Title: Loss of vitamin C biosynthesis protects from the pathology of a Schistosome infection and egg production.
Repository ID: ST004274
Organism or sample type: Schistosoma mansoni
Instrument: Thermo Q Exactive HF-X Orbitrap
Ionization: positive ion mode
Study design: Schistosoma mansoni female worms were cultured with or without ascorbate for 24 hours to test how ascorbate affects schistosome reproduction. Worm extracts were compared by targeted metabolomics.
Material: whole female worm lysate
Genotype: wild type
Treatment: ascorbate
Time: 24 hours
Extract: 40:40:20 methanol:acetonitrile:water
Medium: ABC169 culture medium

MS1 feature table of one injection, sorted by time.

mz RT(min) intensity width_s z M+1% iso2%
167.081 14.04 3.9e4 7 - - -
307.018 14.06 1.0e5 19 - - -
339.970 14.06 9.7e4 46 - - -
132.065 14.06 9.4e4 31 - - -
141.065 14.06 7.0e4 42 - - -
209.153 14.06 6.2e4 8 - - -
204.995 14.06 5.8e4 15 - - -
169.097 14.06 3.8e4 10 - - -
137.071 14.06 3.7e4 10 - - -
347.334 14.06 3.6e4 10 - - -
335.944 14.08 9.7e4 114 - - -
111.074 14.08 5.0e4 12 - - -
438.840 14.08 4.8e4 9 - - -
213.094 14.08 3.9e4 8 - - -
421.172 14.10 8.2e4 52 - - -
161.050 14.10 5.5e4 28 - - -
88.076 14.12 2.3e6 28 - - -
106.086 14.12 4.5e5 124 - - -
239.027 14.12 8.8e4 8 - - -
136.087 14.12 7.7e4 25 - - -
136.075 14.12 5.5e4 32 - - -
164.091 14.12 3.8e4 12 - - -
76.076 14.12 3.0e4 7 - - -
83.060 14.14 2.1e6 15 - - -
166.107 14.14 6.9e4 28 - - -
87.044 14.14 5.4e4 36 - - -
314.146 14.14 4.9e4 30 - - -
124.087 14.16 2.0e5 19 - - -
109.101 14.16 7.4e4 25 - - -
145.133 14.16 7.3e4 35 - - -
117.102 14.16 7.2e4 59 - - -
239.148 14.16 7.1e4 72 - - -
193.001 14.16 7.0e4 32 - - -
122.084 14.16 6.8e4 9 - - -
393.947 14.16 6.1e4 22 - - -
154.044 14.16 5.9e4 12 - - -
190.107 14.16 5.5e4 54 - - -
140.107 14.16 4.7e4 14 - - -
186.076 14.16 4.1e4 12 - - -
111.044 14.16 3.3e4 6 - - -
118.063 14.18 1.1e5 80 - - -
118.084 14.18 1.0e5 12 - - -
122.078 14.18 6.9e4 7 - - -
139.050 14.18 3.9e4 30 - - -
122.106 14.20 7.0e4 104 - - -
270.148 14.20 4.0e4 17 - - -
104.070 14.22 2.1e6 8 - - -
118.122 14.22 6.4e5 133 - - -
239.094 14.22 1.7e5 23 - - -
212.100 14.22 1.7e5 35 - - -
303.213 14.22 9.5e4 13 - - -
118.111 14.22 8.1e4 29 - - -
194.084 14.22 7.2e4 87 - - -
127.050 14.22 6.9e4 35 - - -
258.021 14.22 6.9e4 88 - - -
265.007 14.22 6.8e4 20 - - -
212.153 14.22 6.2e4 20 - - -
82.065 14.22 5.6e4 19 - - -
358.960 14.22 4.0e4 10 - - -
149.071 14.22 4.0e4 12 - - -
123.080 14.22 3.3e4 8 - - -
127.123 14.23 7.4e4 23 - - -
137.065 14.23 7.3e4 29 - - -
279.093 14.23 6.8e4 49 - - -
214.099 14.23 6.5e4 32 - - -
213.123 14.23 6.3e4 53 - - -
95.043 14.23 3.9e4 30 - - -
202.107 14.25 8.3e4 30 - - -
167.081 14.25 5.1e4 17 - - -
508.001 14.25 5.0e4 25 - - -
185.050 14.27 1.2e5 63 - - -
224.063 14.27 5.4e4 29 - - -
144.023 14.29 2.3e5 89 - - -
452.879 14.29 2.1e5 95 - - -
228.232 14.29 5.6e4 10 - - -
242.174 14.29 5.1e4 8 - - -
190.050 14.29 3.8e4 10 - - -
149.023 14.31 5.5e5 107 - - -
375.936 14.31 2.8e5 22 - - -
298.943 14.31 2.6e5 82 - - -
374.902 14.31 2.4e5 106 1 25 -
464.142 14.31 2.3e5 137 - - -
351.936 14.31 2.0e5 72 - - -
221.084 14.31 1.4e5 22 - - -
193.133 14.31 7.6e4 36 - - -
133.097 14.31 7.1e4 23 - - -
331.044 14.31 6.6e4 44 - - -
297.959 14.31 5.6e4 36 - - -
220.966 14.31 5.5e4 12 - - -
123.055 14.35 2.7e6 13 - - -
104.070 14.35 2.2e6 10 - - -
74.096 14.35 2.0e6 56 1 3 -
227.060 14.35 5.3e5 95 - - -
189.073 14.35 1.0e5 35 - - -
257.967 14.35 9.1e4 22 - - -
200.128 14.35 8.5e4 53 - - -
148.096 14.35 6.5e4 10 - - -
166.051 14.35 6.4e4 13 - - -
284.221 14.35 6.3e4 63 - - -
176.122 14.35 5.8e4 7 - - -
159.076 14.35 5.3e4 13 - - -
262.977 14.35 4.7e4 17 - - -
111.055 14.37 4.0e5 279 - - -
202.180 14.37 6.3e4 7 - - -
207.017 14.37 6.3e4 10 - - -
142.086 14.37 4.5e4 10 - - -
124.087 14.39 1.5e5 8 - - -
225.415 14.39 1.1e5 13 - - -
197.017 14.39 8.2e4 30 - - -
158.081 14.39 6.1e4 38 - - -
404.175 14.39 5.5e4 19 - - -
92.070 14.39 3.4e4 12 - - -
268.103 14.41 7.1e5 297 - - -
446.119 14.41 3.7e5 152 - - -
187.037 14.41 2.3e5 52 - - -
390.876 14.41 2.1e5 67 - - -
195.122 14.41 1.1e5 8 - - -
154.044 14.41 6.7e4 8 - - -
205.047 14.41 6.5e4 31 - - -
239.105 14.41 6.4e4 30 - - -
151.096 14.41 5.4e4 9 - - -
236.149 14.41 5.3e4 10 - - -
180.044 14.41 4.4e4 6 - - -
698.252 14.41 4.1e4 12 - - -
204.994 14.41 3.9e4 7 - - -
463.146 14.43 4.0e5 161 - - -
447.116 14.43 2.7e5 51 - - -
385.152 14.43 1.7e5 9 1 20 -
295.102 14.43 1.4e5 22 - - -
225.042 14.43 1.2e5 28 - - -
112.050 14.43 1.1e5 20 - - -
438.840 14.43 5.6e4 20 - - -
352.971 14.43 4.5e4 14 - - -
222.000 14.45 7.2e5 97 - - -
212.101 14.45 1.5e5 28 - - -
299.977 14.45 1.3e5 131 - - -
143.039 14.45 1.3e5 83 - - -
160.901 14.45 1.3e5 9 - - -
114.073 14.45 8.6e4 39 - - -
121.065 14.45 7.0e4 47 - - -
100.039 14.45 5.1e4 19 - - -
206.066 14.45 4.4e4 10 - - -
235.080 14.45 3.9e4 7 - - -
186.081 14.45 3.7e4 16 - - -
536.858 14.45 3.4e4 12 - - -
402.178 14.47 3.4e5 112 - - -
223.063 14.47 2.7e5 120 - - -
145.008 14.47 7.9e4 59 - - -
382.043 14.47 7.1e4 45 - - -
299.060 14.47 6.7e4 17 - - -
153.063 14.47 6.2e4 19 - - -
388.126 14.47 5.2e4 14 - - -
70.066 14.47 4.3e4 14 - - -
462.145 14.49 1.4e6 158 - - -
275.978 14.49 2.3e5 76 - - -
468.853 14.49 1.6e5 72 - - -
293.988 14.49 8.7e4 29 - - -
367.910 14.49 8.2e4 15 - - -
182.081 14.49 6.0e4 20 - - -
297.081 14.49 5.9e4 80 - - -
298.993 14.49 4.1e4 5 - - -
225.416 15.31 4.1e3 39 - - -
300.470 15.74 2.0e3 78 - - -
225.417 16.14 3.7e3 23 - - -
225.419 16.48 4.2e3 51 - - -
225.421 16.86 4.0e3 27 - - -
300.470 17.04 2.1e3 86 - - -
300.472 18.23 1.8e3 58 - - -
225.425 18.39 4.0e3 11 - - -
225.427 18.97 4.0e3 42 - - -
225.428 19.38 3.9e3 35 - - -
225.429 20.30 4.2e3 44 - - -
300.471 20.30 1.7e3 120 - - -
300.472 20.91 1.7e3 28 - - -
225.430 20.97 4.0e3 65 - - -
225.431 21.80 3.5e3 30 - - -
300.470 22.30 1.9e3 98 - - -
225.429 22.39 3.9e3 32 - - -
300.472 22.68 2.0e3 38 - - -
225.430 23.06 4.0e3 15 - - -
77.825 23.26 1.6e3 71 - - -
300.472 23.49 1.6e3 20 - - -
225.430 23.80 3.9e3 42 - - -
300.470 23.92 2.0e3 67 - - -
77.825 24.23 1.6e3 12 - - -
225.431 24.48 3.8e3 57 - - -
124.087 24.54 4.6e3 13 - - -
300.470 25.02 2.1e3 57 - - -
225.433 25.06 3.8e3 22 - - -
225.431 25.29 3.6e3 18 - - -
223.063 25.96 2.5e3 11 - - -
225.433 26.05 4.1e3 28 - - -
300.472 26.30 1.7e3 44 - - -
223.063 26.52 2.6e3 20 - - -
225.434 26.70 3.9e3 39 - - -
